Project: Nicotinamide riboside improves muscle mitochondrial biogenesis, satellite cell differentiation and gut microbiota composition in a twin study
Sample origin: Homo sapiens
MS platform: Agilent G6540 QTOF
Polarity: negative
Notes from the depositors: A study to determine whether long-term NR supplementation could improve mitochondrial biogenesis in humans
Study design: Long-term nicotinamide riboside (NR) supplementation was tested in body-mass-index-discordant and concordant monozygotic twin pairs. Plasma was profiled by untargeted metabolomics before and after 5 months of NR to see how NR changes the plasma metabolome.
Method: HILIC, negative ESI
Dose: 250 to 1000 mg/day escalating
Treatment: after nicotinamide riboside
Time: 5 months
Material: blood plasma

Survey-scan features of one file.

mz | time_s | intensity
672.996 | 151 | 8.6e2
542.998 | 151 | 8.6e2
366.995 | 151 | 8.4e2
450.996 | 152 | 1.2e3
598.999 | 152 | 1.2e3
406.995 | 152 | 1.1e3
615.000 | 152 | 1.1e3
436.994 | 152 | 9.3e2
747.007 | 152 | 9.0e2
612.996 | 152 | 8.8e2
655.001 | 152 | 8.8e2
606.998 | 152 | 8.7e2
513.002 | 152 | 8.1e2
757.003 | 152 | 7.9e2
456.994 | 153 | 1.2e3
400.992 | 153 | 1.2e3
336.995 | 153 | 1.1e3
581.002 | 153 | 1.1e3
322.993 | 153 | 9.6e2
544.999 | 153 | 9.5e2
767.008 | 153 | 9.4e2
623.001 | 153 | 8.8e2
619.003 | 153 | 8.6e2
508.999 | 153 | 8.4e2
679.001 | 153 | 8.0e2
438.996 | 153 | 1.2e3
548.994 | 153 | 9.4e2
765.004 | 153 | 8.9e2
805.005 | 153 | 8.4e2
300.997 | 153 | 8.3e2
356.993 | 154 | 1.2e3
372.996 | 154 | 9.5e2
530.996 | 154 | 9.1e2
751.008 | 154 | 8.5e2
290.996 | 154 | 8.3e2
320.995 | 154 | 8.2e2
506.999 | 155 | 9.6e2
731.001 | 155 | 9.3e2
384.993 | 155 | 1.1e3
618.993 | 155 | 1.1e3
500.995 | 155 | 1.1e3
482.995 | 155 | 1.1e3
461.001 | 155 | 1.1e3
550.992 | 155 | 1.0e3
230.988 | 155 | 9.1e2
625.009 | 155 | 8.6e2
610.997 | 155 | 8.2e2
749.002 | 156 | 8.2e2
653.005 | 156 | 8.0e2
488.993 | 156 | 1.1e3
605.000 | 156 | 1.1e3
480.999 | 156 | 1.0e3
454.997 | 156 | 9.7e2
414.993 | 156 | 8.3e2
338.988 | 156 | 8.3e2
546.994 | 156 | 8.0e2
321.000 | 157 | 1.1e3
1033.991 | 157 | 8.9e2
684.996 | 157 | 8.1e2
180.989 | 157 | 8.1e2
354.990 | 157 | 8.0e2
312.994 | 157 | 8.0e2
518.997 | 157 | 7.9e2
504.999 | 158 | 1.0e3
370.995 | 158 | 1.0e3
486.994 | 158 | 9.6e2
426.991 | 158 | 9.3e2
378.995 | 158 | 9.0e2
434.996 | 158 | 1.3e3
405.000 | 158 | 9.3e2
590.996 | 158 | 9.1e2
588.997 | 158 | 8.4e2
358.996 | 159 | 1.2e3
452.998 | 159 | 1.2e3
470.995 | 159 | 1.1e3
448.989 | 159 | 8.9e2
460.992 | 159 | 8.9e2
444.996 | 159 | 7.9e2
524.994 | 159 | 9.0e2
568.990 | 159 | 8.7e2
957.014 | 159 | 7.9e2
422.999 | 160 | 1.1e3
306.995 | 160 | 1.1e3
412.997 | 160 | 1.0e3
695.002 | 160 | 9.0e2
298.995 | 160 | 8.8e2
919.008 | 160 | 8.4e2
651.003 | 160 | 8.2e2
468.995 | 161 | 1.2e3
448.997 | 161 | 1.1e3
420.996 | 161 | 9.7e2
660.997 | 161 | 9.2e2
510.997 | 161 | 8.9e2
619.001 | 161 | 8.3e2
584.997 | 161 | 1.1e3
534.999 | 161 | 9.0e2
496.998 | 161 | 8.6e2
292.989 | 161 | 8.3e2
358.995 | 162 | 1.2e3
522.997 | 162 | 1.1e3
512.999 | 162 | 1.0e3
706.997 | 162 | 9.3e2
777.005 | 162 | 9.1e2
492.999 | 162 | 8.9e2
472.998 | 162 | 1.3e3
569.003 | 162 | 1.2e3
380.997 | 162 | 8.3e2
552.996 | 163 | 9.6e2
426.989 | 163 | 9.2e2
534.995 | 163 | 9.0e2
813.002 | 163 | 9.0e2
537.000 | 163 | 8.2e2
490.995 | 164 | 1.3e3
500.991 | 164 | 1.1e3
248.961 | 164 | 1.0e3
274.992 | 164 | 1.0e3
546.997 | 164 | 1.0e3
324.993 | 164 | 9.8e2
738.997 | 164 | 9.0e2
560.991 | 164 | 8.9e2
382.999 | 164 | 8.5e2
719.003 | 164 | 8.0e2
587.006 | 164 | 8.0e2
294.986 | 164 | 1.1e3
585.003 | 164 | 1.0e3
389.002 | 164 | 8.0e2
344.985 | 165 | 1.2e3
418.991 | 165 | 1.1e3
484.994 | 165 | 9.9e2
531.000 | 165 | 9.8e2
406.999 | 165 | 9.5e2
348.993 | 165 | 8.6e2
705.005 | 165 | 8.3e2
294.992 | 166 | 1.1e3
322.995 | 166 | 9.5e2
394.987 | 166 | 8.6e2
551.001 | 166 | 8.6e2
665.004 | 166 | 8.1e2
721.003 | 166 | 8.0e2
332.997 | 166 | 1.1e3
515.001 | 166 | 9.4e2
597.001 | 166 | 8.3e2
659.010 | 166 | 8.1e2
717.004 | 166 | 8.0e2
416.997 | 167 | 1.2e3
652.998 | 167 | 9.6e2
532.994 | 167 | 9.0e2
384.993 | 167 | 8.7e2
302.992 | 167 | 8.4e2
374.988 | 167 | 1.1e3
613.002 | 167 | 1.0e3
435.001 | 167 | 9.4e2
398.995 | 167 | 8.6e2
366.992 | 167 | 8.3e2
300.995 | 168 | 9.4e2
438.999 | 169 | 1.0e3
558.997 | 169 | 9.9e2
400.998 | 169 | 8.9e2
354.997 | 169 | 8.1e2
368.988 | 169 | 1.1e3
256.987 | 169 | 1.0e3
388.994 | 169 | 9.7e2
765.004 | 169 | 9.7e2
644.999 | 169 | 9.4e2
774.999 | 169 | 8.8e2
462.997 | 169 | 8.6e2
291.003 | 169 | 8.6e2
606.999 | 169 | 8.5e2
362.993 | 169 | 8.1e2
731.004 | 170 | 9.8e2
338.996 | 170 | 9.7e2
604.998 | 170 | 9.6e2
540.995 | 170 | 9.4e2
601.001 | 170 | 9.3e2
705.002 | 170 | 9.1e2
578.997 | 170 | 9.1e2
740.996 | 170 | 9.0e2
341.001 | 170 | 1.1e3
609.003 | 170 | 1.1e3
620.997 | 170 | 9.2e2
280.986 | 170 | 8.8e2
372.995 | 170 | 8.7e2
250.994 | 170 | 8.2e2
549.004 | 171 | 1.2e3
476.998 | 171 | 1.1e3
600.997 | 171 | 1.1e3
478.994 | 171 | 1.0e3
307.001 | 171 | 9.9e2
711.001 | 171 | 9.2e2
747.005 | 171 | 8.6e2
447.003 | 172 | 9.6e2
472.996 | 172 | 9.1e2
648.998 | 172 | 9.0e2
370.998 | 172 | 8.8e2
815.004 | 172 | 8.3e2
691.000 | 172 | 8.8e2
658.998 | 172 | 8.7e2
795.003 | 172 | 8.5e2
410.989 | 172 | 8.4e2
699.002 | 172 | 8.0e2
546.997 | 173 | 9.7e2
643.002 | 173 | 9.7e2
470.991 | 173 | 9.4e2
373.000 | 173 | 8.8e2
778.997 | 173 | 8.0e2
521.001 | 173 | 1.0e3
498.996 | 173 | 9.7e2
344.989 | 173 | 9.6e2
538.999 | 173 | 9.4e2
113.989 | 173 | 8.5e2
663.003 | 173 | 8.5e2
672.999 | 173 | 8.2e2
781.013 | 173 | 8.0e2
555.000 | 174 | 1.1e3
456.997 | 174 | 8.9e2
436.993 | 174 | 8.7e2
452.994 | 175 | 1.2e3
458.993 | 175 | 1.1e3
300.992 | 175 | 1.0e3
474.996 | 175 | 1.0e3
418.985 | 175 | 9.5e2
460.993 | 175 | 8.8e2
847.006 | 175 | 8.2e2
739.007 | 175 | 8.0e2
492.993 | 175 | 8.0e2
508.995 | 175 | 1.2e3
324.989 | 175 | 1.1e3
473.002 | 175 | 1.1e3
466.996 | 175 | 1.0e3
687.003 | 175 | 9.2e2
424.995 | 175 | 8.7e2
444.989 | 175 | 8.1e2
524.995 | 176 | 9.8e2
567.001 | 176 | 9.7e2
416.995 | 176 | 9.3e2
681.003 | 176 | 8.8e2
570.997 | 176 | 8.6e2
312.990 | 176 | 8.2e2
783.004 | 176 | 8.0e2
533.002 | 176 | 8.0e2
677.003 | 177 | 1.0e3
564.997 | 177 | 9.8e2
396.993 | 177 | 9.4e2
360.992 | 177 | 8.3e2
785.000 | 177 | 8.0e2
426.991 | 177 | 1.0e3
594.998 | 177 | 9.2e2
529.001 | 177 | 9.1e2
806.998 | 177 | 8.9e2
789.008 | 177 | 8.8e2
633.000 | 177 | 8.7e2
378.997 | 177 | 8.3e2
587.001 | 178 | 9.9e2
455.001 | 178 | 9.8e2
250.995 | 178 | 8.4e2
336.992 | 178 | 1.1e3
478.997 | 178 | 1.1e3
354.986 | 178 | 1.0e3
556.998 | 178 | 1.0e3
550.999 | 178 | 8.9e2
915.015 | 178 | 8.5e2
476.996 | 178 | 8.5e2
612.996 | 178 | 8.4e2
322.995 | 178 | 8.2e2
340.996 | 178 | 8.0e2
390.997 | 179 | 1.1e3
505.003 | 179 | 1.1e3
302.990 | 179 | 9.2e2
520.994 | 179 | 8.8e2
534.993 | 179 | 8.8e2
622.996 | 179 | 8.8e2
630.997 | 179 | 8.6e2
342.989 | 180 | 9.7e2
528.993 | 180 | 8.7e2
288.992 | 180 | 8.4e2
575.002 | 180 | 1.0e3
468.996 | 180 | 9.6e2
392.989 | 180 | 8.1e2
242.989 | 180 | 8.1e2
582.997 | 181 | 1.1e3
424.989 | 181 | 9.6e2
338.994 | 181 | 9.1e2
256.986 | 181 | 9.1e2
602.998 | 181 | 8.7e2
226.992 | 181 | 8.7e2
435.000 | 181 | 8.6e2
717.003 | 181 | 8.6e2
362.997 | 181 | 7.9e2
572.998 | 181 | 1.0e3
646.997 | 181 | 8.8e2
492.995 | 181 | 8.7e2
544.998 | 181 | 8.6e2
510.996 | 181 | 8.2e2
346.996 | 182 | 1.1e3
448.991 | 182 | 9.2e2
306.998 | 182 | 9.2e2
402.993 | 182 | 8.7e2
634.994 | 182 | 8.3e2
493.002 | 182 | 8.1e2
356.994 | 183 | 1.1e3
440.994 | 183 | 1.1e3
294.985 | 183 | 1.1e3
449.001 | 183 | 9.7e2
482.995 | 183 | 9.3e2
552.996 | 183 | 9.3e2
526.999 | 183 | 8.5e2
499.001 | 183 | 8.4e2
629.006 | 183 | 8.3e2
350.994 | 183 | 1.1e3
394.991 | 183 | 9.6e2
638.999 | 183 | 9.6e2
464.994 | 183 | 8.9e2
488.991 | 183 | 8.7e2
579.000 | 183 | 8.6e2
729.004 | 183 | 8.3e2
543.003 | 183 | 8.2e2
344.986 | 184 | 1.2e3
340.997 | 184 | 1.1e3
300.995 | 184 | 1.0e3
500.997 | 184 | 9.9e2
292.986 | 184 | 9.6e2
789.013 | 184 | 9.4e2
513.001 | 184 | 9.0e2
508.987 | 184 | 8.8e2
472.999 | 184 | 1.1e3
259.001 | 184 | 1.0e3
404.994 | 184 | 9.4e2
388.999 | 184 | 9.0e2
568.998 | 184 | 8.6e2
608.998 | 184 | 8.0e2
548.996 | 184 | 7.9e2
456.994 | 185 | 9.6e2
680.995 | 185 | 9.6e2
687.002 | 185 | 9.5e2
613.003 | 185 | 9.5e2
530.994 | 185 | 9.5e2
653.000 | 185 | 9.4e2
416.999 | 185 | 9.0e2
384.993 | 185 | 8.9e2
596.999 | 185 | 8.7e2
592.994 | 185 | 8.5e2
560.996 | 185 | 8.5e2
402.999 | 185 | 8.1e2
316.989 | 186 | 1.1e3
632.997 | 186 | 9.1e2
529.003 | 186 | 8.9e2
562.994 | 186 | 8.7e2
616.996 | 186 | 8.6e2
619.001 | 186 | 8.4e2
635.002 | 186 | 8.1e2
415.001 | 186 | 8.1e2
698.996 | 186 | 7.9e2
486.996 | 186 | 1.1e3
611.001 | 186 | 1.1e3
396.993 | 186 | 1.0e3
554.999 | 186 | 9.8e2
682.996 | 186 | 9.7e2
660.999 | 186 | 8.8e2
382.994 | 186 | 8.5e2
422.996 | 186 | 8.4e2
446.997 | 186 | 8.2e2
674.999 | 186 | 8.0e2
518.996 | 187 | 1.1e3
432.993 | 187 | 1.0e3
532.995 | 187 | 9.2e2
547.006 | 187 | 8.7e2
180.989 | 187 | 8.7e2
332.999 | 187 | 8.6e2
438.997 | 187 | 8.5e2
516.999 | 187 | 8.1e2
444.990 | 188 | 1.1e3
420.997 | 188 | 1.1e3
366.987 | 188 | 9.7e2
352.986 | 188 | 8.7e2
491.000 | 189 | 9.0e2
236.979 | 189 | 1.0e3
346.997 | 189 | 9.2e2
1052.534 | 190 | 1.2e3
1220.457 | 190 | 9.2e2
466.803 | 190 | 8.9e2
382.842 | 191 | 1.0e3
1390.375 | 191 | 9.4e2
972.570 | 191 | 9.2e2
1306.415 | 192 | 1.1e3
550.765 | 193 | 1.2e3
120.928 | 195 | 1.1e3
458.990 | 196 | 8.2e2
132.868 | 196 | 1.2e3
396.993 | 196 | 8.6e2
368.997 | 196 | 8.6e2
454.998 | 196 | 8.0e2
418.994 | 197 | 1.1e3
782.284 | 197 | 8.9e2
372.994 | 197 | 8.6e2
554.494 | 197 | 8.7e2
558.489 | 197 | 8.6e2
478.993 | 202 | 9.2e2
704.357 | 202 | 8.8e2
360.993 | 202 | 8.3e2
400.993 | 203 | 1.3e3
